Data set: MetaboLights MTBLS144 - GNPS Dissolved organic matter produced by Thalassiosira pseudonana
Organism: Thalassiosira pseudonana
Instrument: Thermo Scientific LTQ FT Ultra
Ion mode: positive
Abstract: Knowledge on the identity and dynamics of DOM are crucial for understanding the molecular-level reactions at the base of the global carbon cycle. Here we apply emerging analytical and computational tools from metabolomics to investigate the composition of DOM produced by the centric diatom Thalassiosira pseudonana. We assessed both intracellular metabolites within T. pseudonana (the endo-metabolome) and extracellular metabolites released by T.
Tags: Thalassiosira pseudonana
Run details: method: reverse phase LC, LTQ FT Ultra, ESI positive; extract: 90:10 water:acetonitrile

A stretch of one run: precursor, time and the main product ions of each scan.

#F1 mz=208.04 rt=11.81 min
147.0840 100
161.0470 25
167.0307 22
145.0471 21
127.0873 20
189.0240 17
171.1974 14
148.0712 13
165.9818 12
123.0814 11
174.0524 8
156.1690 7
121.1034 6
143.1409 5
151.1105 5
133.1044 5
105.0481 4
117.1033 4
146.1377 3
107.1217 3
179.1929 3

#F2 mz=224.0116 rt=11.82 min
182.9410 100
163.0909 21
181.9083 15
177.0986 8
180.9884 7
149.1084 6
195.1612 6
187.1332 5
164.1932 5
167.1676 5
179.8323 4
178.1243 4
183.9028 4

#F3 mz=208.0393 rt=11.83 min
147.0933 100
161.0240 21
145.0742 20
127.1268 18
166.8822 17
174.0604 17
148.0946 15
189.0833 14
119.0497 14
171.1025 14
156.0405 10
105.0985 10
143.0848 9
151.0741 8
121.1171 7
166.0169 7
133.0817 7
123.0125 7
165.1319 6
175.2044 5
135.1246 4

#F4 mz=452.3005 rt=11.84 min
381.1690 100
399.1185 82
289.1794 54
339.2176 30
363.1752 9
301.1337 7
207.0994 7
167.1140 5
299.1644 5
321.1226 4
303.2617 3

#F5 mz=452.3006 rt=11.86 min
381.1724 100
399.0652 78
289.1307 47
339.2290 27
363.1441 8
301.1608 6
207.0680 6
167.1020 6
299.1749 5
321.2245 4

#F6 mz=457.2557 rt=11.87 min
269.1660 100
297.1066 24
270.1374 21
230.0885 15
312.0535 14
331.1387 13
313.2223 11
295.1174 9
329.2493 6
410.9470 6
414.9422 6
421.2087 6
251.1628 5
298.1549 4
311.1457 4
255.0585 4

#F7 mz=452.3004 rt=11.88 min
381.2000 100
399.1024 75
289.1305 53
339.2263 30
363.2243 8
207.1396 6
167.1018 5
299.1557 5
406.9675 4
406.0410 4
321.2486 3
179.0984 3
209.2355 3
301.0408 3

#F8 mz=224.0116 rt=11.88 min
182.9429 100
163.1019 18
181.9592 16
177.0135 6
180.1507 6
149.0670 5
187.1772 5
167.1414 5
178.1432 4
181.1021 4
145.0852 4
200.8872 4

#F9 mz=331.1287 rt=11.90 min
285.1181 100
257.0811 49
275.1174 46
295.0495 38
303.0878 36
271.0839 27
286.1014 17
267.1027 16
229.0658 14
243.1330 11
162.0593 11
258.0901 10
288.9214 9
296.1011 9
254.1358 8
313.0763 8
289.8856 8
276.1085 7
304.1191 7
170.1330 6
239.1172 6
215.1149 5

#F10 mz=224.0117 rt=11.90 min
182.9501 100
163.0952 23
181.9945 11
187.1212 10
177.1512 9
159.1230 5
164.1844 4
178.1047 4
139.1109 4
183.7964 4
181.0881 3
149.1276 3
189.0875 3
167.0678 3

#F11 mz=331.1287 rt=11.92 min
285.1122 100
257.0863 55
275.1179 47
295.0688 39
303.1411 37
271.1192 27
286.0717 21
267.1562 17
229.0552 16
258.0839 12
162.0664 11
254.1045 11
243.1100 11
288.9052 9
296.1471 9
313.1303 8
276.2044 8
289.8669 7
215.1461 7
304.2194 7
241.1699 6
213.1035 6

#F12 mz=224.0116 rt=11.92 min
182.9377 100
163.0306 27
182.0143 19
177.0476 9
187.2001 9
181.0740 8
159.1793 7
183.8441 7
164.0464 6
194.0596 5
161.0689 5
178.1569 5
149.1373 4
147.1860 4
167.1175 3

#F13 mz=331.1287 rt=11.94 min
285.0880 100
257.1154 50
275.0985 45
303.1541 40
295.1160 37
271.0376 27
286.1054 19
267.0735 19
229.0761 17
243.0935 13
162.0714 13
254.0941 10
258.0609 9
276.1345 9
288.9523 9
215.0883 8
304.0583 8
313.0352 8
289.7987 7
296.0853 7
268.1263 7
170.1207 6

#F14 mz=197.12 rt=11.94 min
135.1236 100
161.0933 60
133.0874 24
107.1124 22
151.0556 7
121.0394 6
93.1160 6
154.9531 6
137.1089 5
119.0989 3

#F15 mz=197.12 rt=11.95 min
135.1298 100
161.0791 63
133.1007 24
107.0973 21
137.1256 7
121.0962 6
93.1196 6
151.0793 6
155.0232 5
119.0871 4

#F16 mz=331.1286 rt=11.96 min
285.0697 100
257.0815 53
275.1153 48
295.1010 43
303.1311 38
271.1060 28
288.8093 23
286.1083 22
289.8118 21
267.1175 19
229.1260 15
254.0641 12
243.0120 12
162.0212 12
296.1019 12
258.0826 10
276.0952 9
215.1408 9
269.1092 8
239.1341 8
313.0391 8
170.0501 7

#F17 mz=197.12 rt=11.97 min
135.1263 100
161.0895 60
133.1329 21
107.1067 20
154.9744 7
121.0647 7
93.1154 7
137.0974 6
151.0917 6
119.1010 3
155.9881 3

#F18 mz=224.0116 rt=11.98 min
182.9254 100
182.0971 28
163.1091 17
177.0669 10
180.9165 7
149.1278 6
153.0994 4
183.8857 4
178.2161 4
173.9877 3
161.0358 3

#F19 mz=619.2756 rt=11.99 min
464.1409 100
446.1036 31
571.0596 14
589.0698 10
465.1412 6
448.1313 5

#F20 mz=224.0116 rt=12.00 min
182.9078 100
181.9202 13
177.0849 10
180.2214 8
181.0195 6
159.0908 5
187.1348 4
149.0222 4
164.1678 3
178.0561 3

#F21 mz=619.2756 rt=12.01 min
464.1500 100
446.0878 32
571.0753 16
589.0883 10
465.1320 5
448.1326 5

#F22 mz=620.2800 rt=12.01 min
464.1491 100
446.1548 33
465.1490 29
571.0477 15
589.0832 12
447.1369 10
448.1455 6
572.0887 5
493.3441 4
590.1635 3

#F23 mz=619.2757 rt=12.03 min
464.1058 100
446.1627 33
571.0684 16
589.0991 11
465.1200 6
448.1473 6
447.1290 3

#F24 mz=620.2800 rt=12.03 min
464.1736 100
446.2202 34
465.1341 26
571.1427 15
589.1607 11
447.1706 9
493.2977 6
448.2527 6
572.1055 5
590.2121 4

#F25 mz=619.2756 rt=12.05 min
464.1310 100
446.1178 33
571.1375 15
589.0780 10
465.0508 7
448.1488 5

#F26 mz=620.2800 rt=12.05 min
464.1219 100
446.1584 33
465.1418 29
571.0764 17
589.0720 11
493.3145 8
447.2009 8
448.1401 7
572.1414 5
590.1591 3

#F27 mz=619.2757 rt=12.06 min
464.1652 100
446.1587 32
571.1035 15
589.1481 10
465.1670 6
448.1701 5
447.0600 3

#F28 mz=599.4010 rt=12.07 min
563.2668 100
337.1832 57
355.1697 26
564.2839 23
453.2591 18
210.1381 14
436.2724 9
454.3266 8
336.1393 7
245.1976 6
338.2390 5
435.3295 5
471.3229 4
354.1619 3
228.1284 3

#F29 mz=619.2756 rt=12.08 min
464.1800 100
446.1244 31
571.0770 16
465.1085 15
589.1072 9
447.1602 6
448.1370 5

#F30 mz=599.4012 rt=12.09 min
563.2831 100
337.1280 51
564.3116 25
355.1356 23
453.2427 17
210.1385 15
454.2361 11
338.1872 10
245.2397 8
436.2631 8
336.1603 6
435.3723 5
356.2125 4
471.2872 4
552.8548 4
228.1499 3
545.3669 3

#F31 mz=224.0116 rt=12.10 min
182.9164 100
182.0176 12
163.0375 11
181.0646 6
177.0948 6
149.0858 5
153.0515 4
180.1872 4
178.0521 3

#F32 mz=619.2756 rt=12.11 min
464.0779 100
446.0825 29
465.0525 20
571.1460 15
589.0026 11
572.0595 7
447.0876 5
448.1252 5
573.0197 3

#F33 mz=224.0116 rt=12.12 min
182.9601 100
182.0303 14
163.1554 14
181.0880 5
180.1607 4
177.0823 4
183.8772 4
148.9969 4

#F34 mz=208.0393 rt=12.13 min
166.9421 100
127.1222 72
161.0218 66
151.1338 42
147.0984 41
162.0259 34
166.0075 32
133.0570 24
177.9456 19
171.0209 18
119.0978 13
145.1365 13
131.0890 11
155.9263 11
175.0345 8
121.0242 7
179.1077 7
105.0767 6
174.0976 6
187.1589 6
176.1782 5
163.0454 5

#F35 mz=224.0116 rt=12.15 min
182.9265 100
163.0398 12
182.0890 11
149.1727 5
194.9784 4
200.8300 3

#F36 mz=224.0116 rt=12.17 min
182.9281 100
181.9803 18
163.0927 15
177.1077 7
149.1612 6
183.8890 5
180.9419 5
167.0154 4
187.1533 4
178.0506 3

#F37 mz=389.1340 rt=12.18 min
329.1537 100
357.0461 65
330.0672 17
358.1263 13
313.0739 12
339.0045 11
311.0782 4

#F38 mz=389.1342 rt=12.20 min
329.1117 100
357.0628 65
330.0923 16
358.1063 11
313.0649 11
339.0542 10
311.0490 3

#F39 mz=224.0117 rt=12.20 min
182.9523 100
163.1026 16
182.0067 15
177.0686 7
148.9955 7
186.9829 5
145.0175 4
194.2053 4
151.0256 4
174.0024 3
196.1545 3
181.0660 3
195.2086 3

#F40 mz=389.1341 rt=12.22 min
329.0840 100
357.0511 62
330.0707 15
339.0568 11
358.0792 11
313.0863 10
311.0516 4

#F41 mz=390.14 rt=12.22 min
329.1349 100
357.1139 65
330.0766 18
358.1079 13
313.1350 11
339.0397 10
311.1038 3

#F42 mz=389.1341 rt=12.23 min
329.0856 100
357.0999 63
330.0716 16
313.1515 12
339.0529 11
358.0524 11
311.0679 4

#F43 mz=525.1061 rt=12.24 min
483.8908 100
478.9167 32
483.2593 20
478.1679 13
488.9290 13
451.9779 11
480.1921 11
298.2744 10
488.0135 10
479.4692 9
395.1271 9
492.9337 8
184.0238 7
462.0775 7
471.6572 7
444.2633 5
497.4778 5
422.2601 5
449.2098 5
432.7877 5
494.1344 5
470.7637 5

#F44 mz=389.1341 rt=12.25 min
329.0944 100
357.0551 67
330.0428 16
358.0703 11
313.1196 10
338.9767 10
311.0879 4

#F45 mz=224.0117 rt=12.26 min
182.9175 100
182.0500 23
163.1102 14
177.2077 8
151.0686 6
159.0983 4
181.0195 4
195.0767 4
133.0164 4
167.1563 3

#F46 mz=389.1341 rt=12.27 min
329.0876 100
357.0343 70
330.0887 16
358.1091 12
339.0885 12
313.0580 11
311.0291 4

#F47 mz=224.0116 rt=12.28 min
182.9593 100
181.9721 15
177.1319 12
187.2424 6
159.0763 6
149.0526 5
195.0519 5
165.1583 4
178.1179 4
181.0600 4
183.8811 4
151.0962 3
191.8949 3
164.1459 3

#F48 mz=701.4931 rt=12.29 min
683.4834 100
665.3836 51
657.4771 51
666.5001 25
658.4341 23
591.4202 18
457.1848 18
684.4744 18
574.4659 14
639.4234 13
475.3636 11
640.4467 11
617.3506 10
655.4626 9
659.5410 8
592.4123 7
419.2955 7
573.3097 7
474.3476 7
641.5303 7
439.2898 6
600.5041 6

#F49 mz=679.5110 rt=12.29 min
452.3439 100
643.4415 73
435.2978 69
562.3695 62
336.1421 60
436.3149 51
453.2609 50
326.2818 43
209.0986 39
644.3684 36
210.1564 32
337.1942 30
226.1915 20
563.2773 17
309.2578 13
569.3578 12
437.4060 10
327.2298 10
561.2574 10
417.3394 9
552.4631 8
454.3712 7

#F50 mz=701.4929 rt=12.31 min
683.5134 100
665.4401 46
657.4173 46
591.4426 26
666.4080 25
658.4239 21
684.4185 20
574.3630 17
656.3729 14
639.4573 14
457.3075 12
640.4557 11
659.5079 10
475.3131 10
655.3927 9
458.3447 9
474.3899 8
431.3271 7
602.4351 7
501.2921 6
573.5021 6
419.4807 6

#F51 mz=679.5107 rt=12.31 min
452.3647 100
643.3976 84
435.2266 73
562.2955 65
336.1788 63
436.2820 62
326.2895 50
453.4188 44
209.1576 36
337.2122 30
644.3724 30
210.1409 29
226.1436 25
563.3126 19
561.2888 16
309.2263 15
569.4495 15
417.2730 11
552.3905 10
327.2139 9
437.1662 9
335.2078 9

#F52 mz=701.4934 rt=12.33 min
683.4261 100
665.3633 57
657.4688 44
591.4047 24
666.5209 20
658.4361 19
457.4299 19
684.4209 16
574.3693 12
656.5507 10
474.3198 9
541.3619 9
592.4976 9
639.4210 8
659.4343 8
475.3508 8
655.5795 7
532.3452 7
573.4076 7
640.4240 6
558.3098 6
617.4271 6

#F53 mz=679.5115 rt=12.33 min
452.3054 100
435.3233 73
643.4675 68
436.3087 55
336.1233 49
562.3909 47
453.2978 44
326.2889 41
209.1523 39
210.1079 29
337.1858 28
644.4114 26
226.1621 15
563.3530 15
309.1935 12
437.2835 11
569.3426 10
327.2937 9
561.3063 9
335.2662 9
417.2762 9
454.3362 8

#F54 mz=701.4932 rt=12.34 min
683.3931 100
657.4888 56
665.4056 53
666.4042 30
591.4500 25
457.2928 22
684.4855 20
658.4830 19
474.3145 15
574.3727 15
655.4850 13
475.2860 13
532.4147 11
592.3630 10
656.4698 10
501.3119 10
639.4600 9
640.6068 9
659.5617 9
573.4192 9
617.2924 7
601.4289 7

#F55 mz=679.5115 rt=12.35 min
452.3557 100
643.4484 72
435.3051 69
562.3962 54
436.3083 52
336.1213 52
326.2752 42
453.2902 41
209.1216 38
337.1575 27
644.4380 27
210.1227 26
226.1278 19
563.3012 17
569.4304 16
552.3783 12
309.2243 11
437.2094 10
417.2770 10
561.2986 10
327.2257 8
228.1105 8

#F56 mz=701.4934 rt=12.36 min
683.4225 100
665.4135 60
657.4902 60
666.4276 26
591.4326 25
574.3303 21
658.4177 20
457.3129 16
656.5054 15
639.4888 15
684.4818 14
617.4289 13
475.3416 11
640.5432 11
655.4156 10
659.4680 10
474.3412 9
458.2175 9
592.4960 7
431.3304 7
365.2913 7
501.1762 6

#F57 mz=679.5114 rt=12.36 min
452.3046 100
643.3403 76
435.2646 68
436.2973 58
562.3116 53
336.2036 51
326.2501 51
453.3998 47
209.1735 40
337.2487 34
644.3977 32
210.1218 28
226.1536 20
563.3381 18
309.2180 13
569.4492 11
561.3110 11
552.3635 9
437.2238 9
417.1838 8
535.3428 8
327.2402 8

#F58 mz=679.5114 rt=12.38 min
452.2612 100
643.3847 71
435.3214 59
436.3308 58
562.3439 51
336.1772 50
326.2745 43
453.3541 41
209.2251 36
337.2168 29
644.4123 27
210.0900 25
226.1511 16
563.3554 14
309.2106 11
417.2386 10
569.3826 10
437.2287 9
552.4850 8
561.3129 7
534.3508 6
327.3320 6

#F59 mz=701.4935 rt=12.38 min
683.4330 100
665.4034 77
657.4514 46
591.3808 30
666.4517 28
684.4316 21
658.4891 19
639.4803 17
457.2698 16
574.3212 15
655.4689 15
475.3113 12
656.5090 12
592.4280 11
474.3198 11
573.4820 10
659.3781 9
558.3290 8
602.3048 8
518.3284 7
640.4581 7
431.3595 7

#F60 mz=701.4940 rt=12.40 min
683.4429 100
665.4828 59
657.4413 53
591.3763 24
666.4425 23
684.4001 21
457.2732 18
658.5150 16
639.5189 16
475.2955 12
574.3758 11
458.3013 10
592.3807 8
656.3638 8
474.3754 8
655.3243 7
573.3414 7
640.4384 7
575.3488 7
532.3113 7
602.3375 6
431.2672 6

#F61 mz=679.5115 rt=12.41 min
452.3031 100
643.4085 75
435.2776 68
436.2642 61
336.1820 56
326.2675 48
562.3163 46
209.1458 39
453.3311 39
337.1819 31
644.4993 23
210.1206 20
226.1353 19
563.3638 14
552.4666 14
417.3213 13
569.3619 13
309.1548 11
561.4736 11
327.2904 10
437.2708 10
535.3258 9

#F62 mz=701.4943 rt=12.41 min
683.4772 100
657.4231 58
665.4457 53
591.4420 28
666.3834 24
658.5231 20
457.2349 20
684.3881 15
639.5197 12
573.5974 11
574.4634 11
655.3646 10
541.3066 9
475.3037 9
592.3954 9
656.5230 8
640.4893 8
617.3837 8
518.3223 8
575.3499 7
532.2865 7
558.3464 7

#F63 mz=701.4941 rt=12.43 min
683.4075 100
665.4505 51
657.4784 46
666.4675 26
591.4379 25
658.4636 25
684.4702 24
574.3918 17
659.4424 16
457.2384 16
639.4284 15
656.6139 14
475.3616 12
640.4709 11
592.5221 10
655.4592 9
532.3756 9
419.3052 9
617.3066 7
493.2970 7
573.4287 7
458.3057 7
